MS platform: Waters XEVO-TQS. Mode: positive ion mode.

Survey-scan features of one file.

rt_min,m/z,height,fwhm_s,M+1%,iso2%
2.37,430.265,8.5e6,85,-,-
2.37,517.962,8.2e6,22,-,-
2.37,561.873,7.4e6,35,-,-
2.43,459.839,1.1e7,348,-,-
2.43,798.447,7.9e6,16,-,-
2.43,528.652,7.4e6,19,-,-
2.43,118.305,7.1e6,44,-,-
2.48,388.336,1.1e7,421,-,-
2.48,496.262,8.9e6,228,-,-
2.53,457.727,1.3e7,237,-,-
2.53,388.400,1.0e7,411,-,-
2.53,388.464,9.2e6,85,-,-
2.53,460.159,7.8e6,101,-,-
2.53,516.682,7.6e6,85,-,-
2.53,570.387,7.4e6,60,-,-
2.58,388.272,1.1e7,386,-,-
2.58,326.561,8.8e6,193,-,-
2.58,628.251,8.3e6,263,-,-
2.58,518.090,7.6e6,47,-,-
2.58,445.757,7.4e6,28,-,-
2.58,562.642,6.9e6,73,-,-
2.58,570.195,6.6e6,22,-,-
2.64,516.170,8.9e6,196,-,-
2.64,752.362,8.3e6,139,-,-
2.64,570.323,6.0e6,51,-,-
2.69,460.223,7.3e6,111,-,-
2.69,709.477,7.2e6,28,-,-
2.69,240.586,6.8e6,32,-,-
2.69,528.588,6.5e6,66,-,-
2.74,797.935,7.6e6,54,-,-
2.74,430.201,7.3e6,44,-,-
2.74,487.941,7.0e6,57,-,-
2.80,515.978,9.3e6,282,-,-
2.80,325.985,8.3e6,146,-,-
2.80,528.268,7.8e6,133,-,-
2.80,584.853,7.2e6,54,-,-
2.80,750.378,6.1e6,38,-,-
2.85,516.298,1.0e7,152,-,-
2.85,518.602,7.7e6,41,-,-
2.85,460.480,7.2e6,76,-,-
